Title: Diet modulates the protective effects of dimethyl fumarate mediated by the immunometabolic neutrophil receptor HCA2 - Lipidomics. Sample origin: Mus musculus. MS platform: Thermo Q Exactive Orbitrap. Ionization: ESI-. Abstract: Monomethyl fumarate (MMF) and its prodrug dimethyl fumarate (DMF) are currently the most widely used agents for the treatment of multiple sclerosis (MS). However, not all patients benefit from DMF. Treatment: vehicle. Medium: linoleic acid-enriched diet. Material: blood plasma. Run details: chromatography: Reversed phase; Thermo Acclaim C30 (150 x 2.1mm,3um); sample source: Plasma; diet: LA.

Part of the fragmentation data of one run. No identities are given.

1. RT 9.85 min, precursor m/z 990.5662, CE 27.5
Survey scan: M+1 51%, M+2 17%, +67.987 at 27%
91.9764 ... 462; 112.9872 ... 999; 153.9072 ... 101; 159.0296 ... 96; 180.9748 ... 111; 264.7036 ... 121; 382.4007 ... 118; 464.9001 ... 133; 894.6752 ... 115

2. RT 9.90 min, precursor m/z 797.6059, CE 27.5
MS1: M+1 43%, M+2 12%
241.2178 ... 304; 288.2927 ... 999; 737.5839 ... 59

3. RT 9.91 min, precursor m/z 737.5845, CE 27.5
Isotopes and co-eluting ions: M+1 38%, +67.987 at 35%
70.9134 ... 54; 78.8754 ... 67; 91.9726 ... 192; 91.9791 ... 152; 150.1466 ... 85; 199.0208 ... 68; 227.2027 ... 231; 228.2061 ... 195; 241.2182 ... 360; 287.0487 ... 65;
288.2930 ... 999; 535.1054 ... 70; 547.1113 ... 93

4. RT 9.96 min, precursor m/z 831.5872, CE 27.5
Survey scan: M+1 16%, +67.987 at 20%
91.9725 ... 735; 91.9786 ... 680; 126.0941 ... 263; 255.2327 ... 307; 257.2404 ... 372; 279.2322 ... 319; 282.2444 ... 250; 305.2477 ... 819; 306.2525 ... 999; 307.2547 ... 771;
520.2175 ... 331

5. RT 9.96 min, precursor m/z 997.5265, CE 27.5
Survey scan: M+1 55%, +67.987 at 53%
84.9006 ... 99; 91.9721 ... 345; 91.9786 ... 329; 152.9975 ... 126; 241.0121 ... 345; 279.2336 ... 230; 283.2650 ... 378; 338.3068 ... 145; 395.3985 ... 114; 419.2594 ... 225;
581.3148 ... 165; 702.4391 ... 137; 752.7352 ... 124; 861.5483 ... 999

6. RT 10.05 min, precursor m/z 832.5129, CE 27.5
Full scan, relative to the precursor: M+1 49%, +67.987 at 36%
91.9732 ... 467; 182.0087 ... 122; 242.1777 ... 142; 255.2331 ... 644; 285.2587 ... 380; 329.2486 ... 999; 393.0581 ... 129; 476.5472 ... 160; 509.5178 ... 147; 598.5733 ... 143;
792.4080 ... 167; 816.1578 ... 149

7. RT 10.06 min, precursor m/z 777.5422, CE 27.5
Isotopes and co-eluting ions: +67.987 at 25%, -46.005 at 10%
91.9772 ... 324; 218.7672 ... 101; 241.2180 ... 303; 253.2165 ... 161; 254.2208 ... 112; 288.2927 ... 999; 563.8129 ... 97; 577.6835 ... 107

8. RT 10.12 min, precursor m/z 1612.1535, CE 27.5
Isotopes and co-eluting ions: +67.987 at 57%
146.1973 ... 80; 173.8664 ... 77; 193.3773 ... 96; 243.3706 ... 88; 255.2336 ... 404; 277.2171 ... 608; 283.2653 ... 195; 303.2345 ... 122; 305.2487 ... 999; 354.2924 ... 100;
428.6864 ... 118; 479.3393 ... 119; 555.6365 ... 125; 598.5811 ... 128; 731.5781 ... 140; 768.5574 ... 535; 1249.5426 ... 136; 1471.0466 ... 164

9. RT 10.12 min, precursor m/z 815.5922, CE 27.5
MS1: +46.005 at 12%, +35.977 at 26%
91.9723 ... 663; 91.9784 ... 833; 133.0286 ... 366; 133.0610 ... 291; 253.7426 ... 291; 275.2598 ... 311; 303.2333 ... 495; 304.2363 ... 999; 305.2394 ... 642; 382.3651 ... 275;
385.3168 ... 276; 404.1105 ... 338; 808.6356 ... 339

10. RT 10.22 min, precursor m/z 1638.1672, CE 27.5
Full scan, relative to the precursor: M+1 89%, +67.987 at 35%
255.2333 ... 262; 277.2191 ... 51; 281.2486 ... 184; 305.2488 ... 999; 331.2647 ... 279; 362.6667 ... 52; 377.8962 ... 47; 425.9423 ... 58; 480.3068 ... 56; 768.5485 ... 225;
794.5583 ... 218

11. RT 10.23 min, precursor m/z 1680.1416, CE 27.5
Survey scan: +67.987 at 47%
150.8587 ... 402; 169.7243 ... 404; 274.9583 ... 567; 305.2490 ... 999; 502.7068 ... 831; 913.6266 ... 684

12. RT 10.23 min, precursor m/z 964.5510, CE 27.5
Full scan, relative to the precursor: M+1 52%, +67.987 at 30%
80.0173 ... 50; 86.0360 ... 40; 91.9775 ... 150; 98.9002 ... 53; 112.9872 ... 999; 162.8771 ... 46; 164.8961 ... 55; 232.0037 ... 53; 305.2481 ... 57; 590.3157 ... 68;
707.9960 ... 53; 914.3053 ... 58

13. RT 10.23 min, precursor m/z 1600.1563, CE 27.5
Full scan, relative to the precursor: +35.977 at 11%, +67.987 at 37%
129.1947 ... 123; 158.1865 ... 147; 160.4156 ... 125; 171.4978 ... 149; 192.1960 ... 156; 211.0621 ... 196; 255.2340 ... 384; 269.2481 ... 392; 279.2331 ... 999; 303.2335 ... 368;
305.2488 ... 813; 419.3855 ... 225; 491.2782 ... 292; 756.5518 ... 341; 768.5471 ... 329; 1071.5853 ... 282; 1218.0907 ... 324; 1538.9037 ... 282

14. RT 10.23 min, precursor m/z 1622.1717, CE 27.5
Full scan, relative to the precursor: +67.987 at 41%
141.8764 ... 145; 194.5479 ... 170; 255.2332 ... 318; 270.8771 ... 196; 278.2874 ... 197; 303.2339 ... 782; 305.2491 ... 999; 359.2320 ... 219; 373.6919 ... 228; 398.1745 ... 240;
677.4518 ... 256; 768.5583 ... 418; 778.5829 ... 297; 944.2341 ... 269

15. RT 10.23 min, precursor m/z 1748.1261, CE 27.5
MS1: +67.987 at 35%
126.6444 ... 465; 182.3042 ... 563; 213.4988 ... 599; 267.3538 ... 704; 292.6311 ... 615; 420.7930 ... 772; 949.8737 ... 931; 1132.0986 ... 999

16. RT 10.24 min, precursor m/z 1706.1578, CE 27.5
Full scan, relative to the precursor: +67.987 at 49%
136.2843 ... 475; 144.2528 ... 474; 144.6831 ... 529; 150.1858 ... 497; 156.4919 ... 598; 164.0871 ... 544; 165.5614 ... 590; 275.4382 ... 710; 306.6881 ... 634; 321.3160 ... 732;
332.5177 ... 896; 391.6106 ... 885; 466.2812 ... 807; 529.2726 ... 800; 942.3363 ... 999

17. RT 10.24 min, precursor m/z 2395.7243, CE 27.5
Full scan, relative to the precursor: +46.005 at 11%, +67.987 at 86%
182.2074 ... 100; 192.7054 ... 104; 198.0023 ... 101; 255.2327 ... 217; 305.2482 ... 999; 488.2710 ... 170; 491.2124 ... 142; 522.1407 ... 158; 768.5654 ... 398

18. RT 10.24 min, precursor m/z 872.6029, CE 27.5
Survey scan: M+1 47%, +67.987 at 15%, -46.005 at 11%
73.9687 ... 70; 89.0250 ... 999; 91.9746 ... 440; 112.9872 ... 91; 278.2700 ... 92; 305.2469 ... 200; 362.7355 ... 94; 488.8126 ... 82; 582.2434 ... 91

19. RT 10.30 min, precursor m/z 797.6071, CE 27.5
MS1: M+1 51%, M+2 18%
91.9717 ... 91; 91.9767 ... 306; 174.8822 ... 83; 241.2179 ... 315; 242.0801 ... 86; 288.2929 ... 999; 328.3566 ... 90; 714.2885 ... 89; 753.2431 ... 88

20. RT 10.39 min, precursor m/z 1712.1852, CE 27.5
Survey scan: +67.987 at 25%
123.6695 ... 42; 281.8389 ... 76; 283.2411 ... 275; 283.2677 ... 763; 284.2694 ... 138; 327.2332 ... 999; 328.2360 ... 250; 508.3431 ... 234; 582.1678 ... 80; 676.9482 ... 85;
686.6198 ... 79; 818.5735 ... 538; 819.5822 ... 392; 1555.9214 ... 106

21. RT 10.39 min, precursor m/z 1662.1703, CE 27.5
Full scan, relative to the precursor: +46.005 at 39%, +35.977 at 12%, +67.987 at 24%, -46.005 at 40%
139.3111 ... 104; 168.0432 ... 141; 175.6676 ... 100; 247.4361 ... 115; 251.1619 ... 127; 255.2332 ... 174; 268.4975 ... 126; 283.2646 ... 443; 284.2670 ... 157; 305.2491 ... 999;
306.2525 ... 234; 327.2329 ... 426; 658.6637 ... 173; 813.5136 ... 172; 818.5721 ... 234; 819.5766 ... 235; 978.3655 ... 175

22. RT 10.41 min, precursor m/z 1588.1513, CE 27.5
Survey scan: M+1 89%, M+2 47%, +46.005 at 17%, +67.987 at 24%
132.6073 ... 64; 135.5271 ... 62; 147.6951 ... 55; 171.4842 ... 68; 236.7327 ... 84; 249.6465 ... 85; 255.2334 ... 831; 255.2540 ... 81; 277.2178 ... 105; 281.2485 ... 905;
305.2488 ... 999; 344.4741 ... 100; 636.2645 ... 111; 718.5541 ... 123; 744.5533 ... 161; 768.5647 ... 316; 985.6705 ... 103; 1130.3696 ... 111

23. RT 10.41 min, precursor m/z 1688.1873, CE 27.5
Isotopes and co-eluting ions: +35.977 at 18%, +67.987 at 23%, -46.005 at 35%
119.6459 ... 236; 120.8279 ... 212; 132.5408 ... 246; 144.1196 ... 230; 147.3241 ... 256; 173.2418 ... 247; 189.3743 ... 252; 192.8443 ... 273; 281.2487 ... 479; 283.2660 ... 715;
305.2494 ... 999; 327.2340 ... 728; 686.7348 ... 535; 769.3174 ... 449; 1485.3342 ... 525

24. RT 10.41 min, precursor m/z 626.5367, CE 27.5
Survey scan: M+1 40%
74.9631 ... 275; 89.0248 ... 330; 91.9714 ... 279; 91.9767 ... 999; 108.0624 ... 282; 108.8560 ... 311; 239.1034 ... 320; 297.8049 ... 369; 316.2737 ... 352; 572.9370 ... 338

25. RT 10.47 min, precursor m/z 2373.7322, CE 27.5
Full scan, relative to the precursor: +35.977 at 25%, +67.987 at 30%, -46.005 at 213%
165.6496 ... 246; 177.3610 ... 257; 188.7385 ... 223; 230.7104 ... 303; 233.5965 ... 274; 255.2327 ... 475; 256.9966 ... 268; 257.6773 ... 260; 281.2494 ... 999; 346.6322 ... 296;
450.8163 ... 302; 518.7606 ... 366; 744.5549 ... 652; 784.7648 ... 390; 1389.0632 ... 406

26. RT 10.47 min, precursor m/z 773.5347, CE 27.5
85.0229 ... 95; 91.9740 ... 307; 152.9972 ... 93; 183.0445 ... 87; 209.0663 ... 83; 269.0643 ... 90; 279.2325 ... 999; 283.2632 ... 274; 291.2823 ... 92; 418.1762 ... 92

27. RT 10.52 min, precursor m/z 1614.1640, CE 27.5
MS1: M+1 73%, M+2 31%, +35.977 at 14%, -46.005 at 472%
158.1299 ... 77; 208.7109 ... 89; 255.2339 ... 264; 281.2483 ... 999; 283.2642 ... 165; 303.2332 ... 417; 304.0971 ... 121; 305.2499 ... 434; 392.2403 ... 122; 744.5585 ... 428;
794.5724 ... 333; 885.0588 ... 148

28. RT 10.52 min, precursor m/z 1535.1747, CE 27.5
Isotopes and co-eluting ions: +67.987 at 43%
141.0229 ... 69; 147.0165 ... 88; 147.5044 ... 68; 215.3635 ... 71; 235.1046 ... 73; 256.8281 ... 80; 281.2502 ... 142; 331.0094 ... 80; 715.5786 ... 999; 744.5496 ... 89;
821.2059 ... 89; 869.7193 ... 80; 1310.9619 ... 82

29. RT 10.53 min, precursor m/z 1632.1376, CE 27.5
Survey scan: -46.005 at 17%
112.9872 ... 999; 144.0079 ... 43; 201.7523 ... 42; 202.1640 ... 48; 202.6009 ... 49; 226.3402 ... 50; 230.8914 ... 46; 255.2332 ... 144; 280.2221 ... 50; 281.2488 ... 577;
284.7108 ... 51; 304.7470 ... 64; 395.3824 ... 56; 492.3464 ... 59; 628.1489 ... 74; 744.5555 ... 208; 857.6887 ... 70

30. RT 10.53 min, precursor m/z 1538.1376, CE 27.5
168.0444 ... 71; 227.2026 ... 356; 228.2044 ... 65; 255.2332 ... 999; 256.2376 ... 152; 281.2486 ... 867; 282.2514 ... 211; 283.2639 ... 119; 284.2675 ... 70; 480.3059 ... 72;
481.3071 ... 61; 718.5421 ... 232; 719.5422 ... 132; 744.5558 ... 175; 745.5623 ... 152

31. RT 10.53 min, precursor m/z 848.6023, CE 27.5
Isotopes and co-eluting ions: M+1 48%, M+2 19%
89.0251 ... 999; 91.9764 ... 100; 255.2340 ... 49; 281.2487 ... 227

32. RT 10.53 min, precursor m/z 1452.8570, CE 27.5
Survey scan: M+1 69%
132.1253 ... 119; 154.0520 ... 127; 158.0464 ... 204; 266.9613 ... 144; 306.0827 ... 999; 306.1138 ... 152; 548.1949 ... 147; 579.8493 ... 174; 592.9271 ... 149; 683.7180 ... 143;
721.9987 ... 146; 747.4915 ... 140; 929.0111 ... 147; 942.7100 ... 196; 1145.7638 ... 390; 1187.7617 ... 139; 1452.8657 ... 808

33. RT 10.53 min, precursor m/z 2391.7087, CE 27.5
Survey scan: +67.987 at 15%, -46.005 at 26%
194.1290 ... 93; 255.2333 ... 237; 281.2489 ... 999; 286.6550 ... 128; 376.9294 ... 147; 624.6281 ... 169; 744.5543 ... 522; 754.7531 ... 154; 762.3193 ... 157; 1539.7729 ... 181;
2228.9792 ... 203

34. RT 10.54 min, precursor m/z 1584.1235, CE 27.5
154.9940 ... 54; 169.4016 ... 46; 193.4692 ... 65; 217.9609 ... 67; 259.2429 ... 78; 283.2658 ... 388; 303.2326 ... 999; 304.2362 ... 180; 361.3937 ... 87; 536.8147 ... 88;
718.2040 ... 91; 824.5443 ... 291; 825.5531 ... 183; 1137.7476 ... 96; 1494.6907 ... 102

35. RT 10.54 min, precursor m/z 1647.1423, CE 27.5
142.8163 ... 126; 186.4651 ... 144; 193.5044 ... 124; 209.1373 ... 146; 211.6736 ... 141; 214.1964 ... 131; 237.5506 ... 159; 241.0116 ... 372; 243.0337 ... 177; 272.0835 ... 167;
283.2642 ... 491; 284.0404 ... 175; 305.2499 ... 318; 381.6627 ... 195; 887.5648 ... 999; 888.5762 ... 833

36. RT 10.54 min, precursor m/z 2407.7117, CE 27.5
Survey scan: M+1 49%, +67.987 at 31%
169.5040 ... 206; 186.1394 ... 229; 255.2320 ... 259; 419.2578 ... 269; 451.0639 ... 268; 458.0653 ... 273; 488.2693 ... 282; 887.5668 ... 999; 888.5728 ... 386; 1065.1713 ... 344;
1271.6637 ... 345; 2088.1155 ... 431

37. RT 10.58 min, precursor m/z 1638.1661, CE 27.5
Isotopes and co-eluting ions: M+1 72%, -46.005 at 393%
129.5647 ... 68; 132.1949 ... 68; 136.2599 ... 65; 137.7964 ... 62; 178.6743 ... 77; 206.2908 ... 92; 242.9982 ... 96; 255.2330 ... 241; 281.2487 ... 999; 283.2659 ... 229;
327.2336 ... 407; 337.6937 ... 99; 744.5526 ... 321; 818.5756 ... 238; 1503.6648 ... 160

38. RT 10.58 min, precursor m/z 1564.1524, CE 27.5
255.2332 ... 312; 281.2486 ... 999; 480.3099 ... 66; 744.5557 ... 375

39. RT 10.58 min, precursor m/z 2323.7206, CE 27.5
255.2333 ... 316; 281.2487 ... 999; 282.2520 ... 80; 480.3102 ... 67; 744.5562 ... 491; 745.5610 ... 89

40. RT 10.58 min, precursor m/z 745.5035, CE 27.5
168.0439 ... 47; 255.2333 ... 367; 256.2365 ... 243; 281.2487 ... 999; 282.2520 ... 770

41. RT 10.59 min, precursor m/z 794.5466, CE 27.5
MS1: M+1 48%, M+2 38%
91.9758 ... 160; 255.2331 ... 344; 281.2487 ... 999; 480.3105 ... 45; 744.5581 ... 57

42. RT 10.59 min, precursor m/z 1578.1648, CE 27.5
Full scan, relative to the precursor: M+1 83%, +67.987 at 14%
255.2332 ... 283; 281.2484 ... 999; 390.5110 ... 45; 480.3131 ... 47; 523.4658 ... 42; 744.5574 ... 371; 977.1335 ... 54; 1089.6843 ... 51

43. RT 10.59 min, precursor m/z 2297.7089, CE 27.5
165.6184 ... 118; 176.6488 ... 163; 182.1924 ... 123; 225.7219 ... 153; 255.2332 ... 672; 281.2494 ... 999; 292.2613 ... 168; 692.5113 ... 215; 718.5450 ... 380; 733.5596 ... 206;
744.5539 ... 786; 1960.6410 ... 289

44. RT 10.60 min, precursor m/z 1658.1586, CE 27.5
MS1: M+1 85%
193.7190 ... 302; 205.1216 ... 379; 234.1164 ... 388; 281.2495 ... 999; 282.9469 ... 394; 426.6175 ... 490; 669.4186 ... 561; 1285.7740 ... 692

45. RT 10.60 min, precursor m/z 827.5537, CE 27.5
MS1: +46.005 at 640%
91.9752 ... 999; 126.1040 ... 245; 303.2342 ... 365; 304.2372 ... 661; 407.0551 ... 248; 536.9503 ... 254; 540.6191 ... 252; 732.6911 ... 259; 767.6049 ... 367

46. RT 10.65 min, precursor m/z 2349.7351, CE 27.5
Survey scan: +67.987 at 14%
253.2181 ... 42; 255.2332 ... 180; 281.2487 ... 999; 282.2513 ... 56; 744.5561 ... 305; 745.5588 ... 62; 770.5741 ... 147

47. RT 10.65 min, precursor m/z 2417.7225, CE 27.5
207.4693 ... 341; 269.5576 ... 351; 281.2484 ... 999; 293.9382 ... 384; 477.9185 ... 395; 521.3917 ... 370; 614.9899 ... 437; 744.5529 ... 467; 834.8868 ... 479; 1269.8936 ... 480;
2057.2334 ... 593

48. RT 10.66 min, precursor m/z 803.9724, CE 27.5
253.2176 ... 94; 255.2332 ... 345; 281.2487 ... 999; 744.5547 ... 60

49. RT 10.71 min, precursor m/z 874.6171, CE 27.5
89.0252 ... 999; 91.9738 ... 118; 112.9871 ... 885; 253.1444 ... 85; 281.2481 ... 301

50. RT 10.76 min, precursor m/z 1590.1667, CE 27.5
253.2172 ... 126; 255.2332 ... 118; 281.2487 ... 999; 283.2639 ... 60; 744.5557 ... 184; 770.5707 ... 180

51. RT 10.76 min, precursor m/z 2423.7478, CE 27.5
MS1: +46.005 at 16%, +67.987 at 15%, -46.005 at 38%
255.2334 ... 159; 279.2345 ... 109; 281.2485 ... 334; 282.6954 ... 83; 283.2648 ... 418; 303.2323 ... 999; 355.3021 ... 98; 373.5844 ... 98; 432.6830 ... 97; 508.3408 ... 139;
720.6301 ... 114; 744.5580 ... 244; 794.5698 ... 698; 1095.0565 ... 116; 1572.3494 ... 123; 1782.3630 ... 114; 1782.8572 ... 111; 2371.7971 ... 127

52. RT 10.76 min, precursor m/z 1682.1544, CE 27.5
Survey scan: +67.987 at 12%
125.8333 ... 430; 252.0979 ... 674; 281.2490 ... 727; 283.2662 ... 794; 303.2322 ... 999

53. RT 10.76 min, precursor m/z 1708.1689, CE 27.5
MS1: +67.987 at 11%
153.7842 ... 456; 255.1589 ... 660; 281.2498 ... 981; 297.1212 ... 566; 481.0869 ... 839; 503.1888 ... 777; 1145.2151 ... 999

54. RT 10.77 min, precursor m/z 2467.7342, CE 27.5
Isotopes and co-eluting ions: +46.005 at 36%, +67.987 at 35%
221.1449 ... 395; 227.2979 ... 416; 232.4662 ... 445; 281.2490 ... 999; 322.3292 ... 438; 494.7572 ... 539; 518.8642 ... 580; 1391.6227 ... 685; 1502.1115 ... 736; 1631.7694 ... 659

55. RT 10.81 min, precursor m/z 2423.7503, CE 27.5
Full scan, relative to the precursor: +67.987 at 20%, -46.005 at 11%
168.0444 ... 41; 253.2177 ... 156; 255.2336 ... 89; 259.2433 ... 61; 281.2485 ... 376; 283.2642 ... 444; 303.2328 ... 999; 304.2369 ... 69; 508.3398 ... 104; 744.5541 ... 241;
745.5574 ... 41; 794.5708 ... 535; 795.5776 ... 86; 2141.3931 ... 45

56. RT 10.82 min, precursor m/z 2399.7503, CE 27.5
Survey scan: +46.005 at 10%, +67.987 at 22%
168.0433 ... 64; 170.6817 ... 54; 204.8395 ... 65; 238.0450 ... 70; 253.2163 ... 117; 255.2337 ... 208; 279.2332 ... 78; 281.2485 ... 999; 283.2639 ... 308; 303.2320 ... 562;
307.2690 ... 70; 548.7556 ... 79; 744.5568 ... 340; 770.5715 ... 307; 794.5787 ... 268; 1783.2313 ... 107

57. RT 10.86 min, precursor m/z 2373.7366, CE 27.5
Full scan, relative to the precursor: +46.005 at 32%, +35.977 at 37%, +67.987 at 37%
208.0955 ... 417; 253.2178 ... 416; 260.4148 ... 479; 267.5396 ... 485; 281.2484 ... 999; 283.2649 ... 812; 303.2343 ... 681; 444.7001 ... 485; 507.5910 ... 410; 744.5555 ... 649

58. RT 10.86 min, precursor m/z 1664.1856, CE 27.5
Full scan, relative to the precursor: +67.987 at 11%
259.2430 ... 63; 283.2644 ... 417; 284.2677 ... 82; 303.2332 ... 999; 304.2364 ... 253; 508.3410 ... 98; 794.5710 ... 247; 795.5743 ... 184

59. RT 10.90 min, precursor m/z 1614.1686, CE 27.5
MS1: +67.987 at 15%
168.0445 ... 46; 224.0692 ... 47; 253.2170 ... 303; 254.2204 ... 64; 255.2329 ... 288; 256.2371 ... 66; 259.2436 ... 86; 281.2488 ... 877; 282.2524 ... 190; 283.2643 ... 560;
284.2676 ... 146; 303.2327 ... 999; 304.2361 ... 308; 508.3422 ... 112; 744.5562 ... 284; 745.5623 ... 246; 794.5728 ... 249; 795.5760 ... 254

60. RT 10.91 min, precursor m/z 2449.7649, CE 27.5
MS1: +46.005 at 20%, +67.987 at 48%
210.1260 ... 82; 229.8073 ... 73; 246.4863 ... 76; 255.2330 ... 206; 281.2484 ... 606; 283.2648 ... 512; 303.2334 ... 999; 307.2638 ... 235; 377.1691 ... 85; 480.3147 ... 98;
508.3413 ... 120; 770.5690 ... 292; 794.5784 ... 532; 795.5657 ... 123; 1065.3370 ... 124; 1073.2250 ... 107; 2124.7080 ... 164; 2365.8535 ... 167

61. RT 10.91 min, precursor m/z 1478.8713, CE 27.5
158.0464 ... 237; 283.9148 ... 244; 306.0828 ... 943; 366.1895 ... 233; 493.8104 ... 250; 584.2252 ... 276; 613.0377 ... 225; 1183.8942 ... 285; 1478.8615 ... 999

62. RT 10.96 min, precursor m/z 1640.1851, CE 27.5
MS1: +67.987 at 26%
168.0434 ... 75; 255.2333 ... 157; 279.2341 ... 92; 281.2484 ... 776; 282.2519 ... 149; 283.2650 ... 505; 284.2675 ... 154; 303.2328 ... 999; 304.2362 ... 239; 307.2644 ... 456;
308.2669 ... 117; 508.3426 ... 149; 697.3287 ... 67; 770.5688 ... 284; 771.5737 ... 273; 794.5714 ... 162; 795.5728 ... 261; 1128.8569 ... 68

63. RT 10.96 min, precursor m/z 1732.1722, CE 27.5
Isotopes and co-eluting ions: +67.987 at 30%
160.7457 ... 150; 172.5635 ... 141; 213.7865 ... 163; 283.2650 ... 471; 298.1738 ... 176; 303.2340 ... 999; 304.2361 ... 220; 384.3290 ... 183; 544.4860 ... 247; 677.0036 ... 248;
694.2353 ... 323; 805.6695 ... 246; 1321.6447 ... 287; 1437.9003 ... 304

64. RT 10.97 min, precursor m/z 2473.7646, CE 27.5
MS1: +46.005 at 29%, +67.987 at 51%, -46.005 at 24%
259.2420 ... 52; 283.2636 ... 423; 303.2331 ... 999; 304.2374 ... 65; 496.0058 ... 67; 508.3404 ... 143; 794.5704 ... 419; 997.9430 ... 76; 1155.5273 ... 83; 1590.7323 ... 87;
1767.2764 ... 89

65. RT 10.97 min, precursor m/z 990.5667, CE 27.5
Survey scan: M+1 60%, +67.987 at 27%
91.9750 ... 224; 112.9871 ... 999; 117.0304 ... 45; 178.9258 ... 47; 494.9268 ... 44; 496.9286 ... 48; 689.6371 ... 51; 774.2125 ... 52; 860.2162 ... 54

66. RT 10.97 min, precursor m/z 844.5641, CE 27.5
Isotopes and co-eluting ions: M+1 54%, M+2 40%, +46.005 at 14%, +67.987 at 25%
91.9715 ... 145; 91.9776 ... 233; 93.9107 ... 65; 155.8653 ... 75; 274.7771 ... 79; 279.2336 ... 273; 281.2487 ... 354; 283.2643 ... 486; 303.2329 ... 999; 307.2628 ... 221;
446.4354 ... 73; 508.3407 ... 78

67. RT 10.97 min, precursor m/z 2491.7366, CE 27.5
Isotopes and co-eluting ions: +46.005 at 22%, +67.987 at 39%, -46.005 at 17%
183.2840 ... 456; 243.9728 ... 510; 277.4146 ... 574; 430.2052 ... 691; 487.4904 ... 668; 556.2573 ... 719; 767.2766 ... 711; 953.7983 ... 716; 1200.8698 ... 722; 2087.0891 ... 999;
2214.6660 ... 850

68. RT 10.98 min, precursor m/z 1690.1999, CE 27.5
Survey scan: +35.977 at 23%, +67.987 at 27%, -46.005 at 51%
131.7327 ... 240; 136.0038 ... 251; 303.2345 ... 999; 329.2500 ... 403; 340.8111 ... 410; 345.1368 ... 371; 812.8100 ... 488

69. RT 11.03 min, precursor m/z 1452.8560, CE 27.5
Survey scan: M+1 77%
141.0295 ... 266; 145.0381 ... 301; 155.0399 ... 324; 183.9237 ... 288; 285.9555 ... 386; 306.0836 ... 767; 389.8749 ... 334; 391.1557 ... 329; 524.8508 ... 365; 650.5800 ... 344;
667.4760 ... 334; 678.7740 ... 414; 1204.9479 ... 398; 1452.8563 ... 999

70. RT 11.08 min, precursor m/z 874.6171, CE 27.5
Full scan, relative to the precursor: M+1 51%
89.0251 ... 999; 279.2330 ... 165; 283.2647 ... 65

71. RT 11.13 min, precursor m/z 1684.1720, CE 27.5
141.2158 ... 64; 143.1822 ... 70; 144.6248 ... 72; 176.8064 ... 89; 178.7649 ... 88; 249.5119 ... 108; 262.6603 ... 97; 279.2338 ... 999; 280.2376 ... 179; 283.2644 ... 383;
294.0608 ... 101; 308.8505 ... 117; 475.1472 ... 138; 549.1259 ... 137; 620.0049 ... 109; 770.5818 ... 205; 771.5822 ... 189; 1525.5769 ... 168

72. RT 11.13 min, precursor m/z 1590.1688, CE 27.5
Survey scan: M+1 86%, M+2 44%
253.2182 ... 254; 255.2335 ... 260; 278.9823 ... 53; 279.2330 ... 999; 281.2485 ... 713; 283.2635 ... 391; 326.8159 ... 43; 561.5632 ... 61; 699.3165 ... 63; 744.5515 ... 313;
770.5699 ... 381; 825.7922 ... 62; 1050.1373 ... 73

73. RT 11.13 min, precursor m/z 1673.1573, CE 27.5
152.9964 ... 116; 223.0021 ... 67; 241.0122 ... 400; 259.0211 ... 58; 283.2643 ... 464; 284.2681 ... 93; 297.0391 ... 66; 305.2486 ... 506; 306.2527 ... 115; 419.2567 ... 218;
420.2603 ... 43; 581.3118 ... 201; 582.3102 ... 66; 887.5662 ... 999; 888.5696 ... 932

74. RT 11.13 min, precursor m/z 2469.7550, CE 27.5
174.6828 ... 111; 272.6384 ... 120; 279.2333 ... 999; 283.2640 ... 345; 285.0759 ... 147; 294.8755 ... 125; 339.7100 ... 125; 379.2612 ... 133; 407.5086 ... 138; 770.5689 ... 836;
1175.3987 ... 197; 1957.2783 ... 194; 2134.5208 ... 239
